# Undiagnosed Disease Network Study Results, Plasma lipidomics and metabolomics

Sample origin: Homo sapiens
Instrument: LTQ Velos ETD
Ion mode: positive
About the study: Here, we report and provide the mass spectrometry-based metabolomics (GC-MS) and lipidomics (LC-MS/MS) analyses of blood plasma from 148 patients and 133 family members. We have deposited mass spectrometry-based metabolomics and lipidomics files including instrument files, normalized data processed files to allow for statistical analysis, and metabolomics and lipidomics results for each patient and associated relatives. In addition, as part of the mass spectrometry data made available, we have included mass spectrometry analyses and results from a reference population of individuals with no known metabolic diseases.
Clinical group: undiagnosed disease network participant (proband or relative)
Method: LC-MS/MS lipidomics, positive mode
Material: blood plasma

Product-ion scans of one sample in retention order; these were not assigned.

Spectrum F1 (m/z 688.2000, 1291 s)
# big peaks [> 30 %]
431.077; 432.071; 433.088
# mid-size peaks [10–30 %]
343.022; 357.169; 429.077; 430.082
# small peaks [≤ 10 %]
221.199; 223.080; 283.122; 341.221; 342.026; 344.055; 345.063; 355.076; 356.122; 358.158; 359.132; 361.014; 362.866; 447.112; 671.462

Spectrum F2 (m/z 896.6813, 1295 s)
# big peaks [> 30 %]
838.568
# mid-size peaks [10–30 %]
836.411; 837.578
# small peaks [≤ 10 %]
490.288; 492.358; 493.356; 516.292; 554.305; 615.779; 824.665; 860.577; 878.495

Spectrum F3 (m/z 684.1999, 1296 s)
# big peaks [> 30 %]
221.084; 341.017; 355.069; 359.028; 429.088
# mid-size peaks [10–30 %]
147.065; 149.044; 207.032; 225.042; 266.998; 281.050; 285.009; 400.984
# small peaks [≤ 10 %]
223.063; 239.095; 295.103; 299.061; 324.985; 415.036; 418.994; 475.004; 489.053

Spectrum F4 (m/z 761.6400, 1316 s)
# big peaks [> 30 %]
183.967
# mid-size peaks [10–30 %]
184.972; 743.521
# small peaks [≤ 10 %]
185.950

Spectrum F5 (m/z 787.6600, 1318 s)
# big peaks [> 30 %]
184.020
# mid-size peaks [10–30 %]
185.035; 769.707
# small peaks [≤ 10 %]
186.107; 768.754

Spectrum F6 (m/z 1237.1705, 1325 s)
# big peaks [> 30 %]
1100.952; 1115.071; 1130.985; 1188.977; 1203.019
# mid-size peaks [10–30 %]
1012.876; 1129.970; 1204.964; 1220.937
# small peaks [≤ 10 %]
817.869; 831.147; 831.987; 832.663; 892.665; 936.611; 939.055; 1025.523; 1027.040; 1114.096; 1128.966; 1134.808; 1219.548

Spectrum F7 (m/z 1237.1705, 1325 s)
# big peaks [> 30 %]
1099.976; 1114.071; 1129.825; 1187.978; 1201.954; 1219.927
# mid-size peaks [10–30 %]
1025.830; 1187.021; 1203.946
# small peaks [≤ 10 %]
610.509; 669.824; 804.609; 814.661; 825.637; 830.528; 831.374; 832.180; 837.529; 877.788; 922.740; 938.003; 1010.965; 1011.988; 1024.799; 1039.925; 1098.980; 1113.082; 1114.971; 1128.274; 1188.746; 1218.815; 1220.816

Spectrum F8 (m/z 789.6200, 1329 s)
# big peaks [> 30 %]
183.989
# mid-size peaks [10–30 %]
184.964; 237.016; 238.033
# small peaks [≤ 10 %]
207.023; 311.022; 371.120

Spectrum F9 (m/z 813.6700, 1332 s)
# big peaks [> 30 %]
184.047
# mid-size peaks [10–30 %]
185.036; 795.708
# small peaks [≤ 10 %]
186.148; 629.605; 689.762; 753.658; 754.757; 794.591; 796.659; 813.671

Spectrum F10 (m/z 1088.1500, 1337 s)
# big peaks [> 30 %]
1054.938; 1071.059
# mid-size peaks [10–30 %]
966.986
# small peaks [≤ 10 %]
879.069; 893.022; 966.135; 1053.378; 1055.605; 1070.128; 1072.038

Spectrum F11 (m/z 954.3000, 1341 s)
# big peaks [> 30 %]
237.079
# mid-size peaks [10–30 %]
238.080; 239.076
# small peaks [≤ 10 %]
163.060; 207.069; 223.063; 311.098

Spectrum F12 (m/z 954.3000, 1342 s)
# big peaks [> 30 %]
905.106
# mid-size peaks [10–30 %]
236.977; 904.400
# small peaks [≤ 10 %]
238.077; 239.084; 609.074; 683.170; 903.496
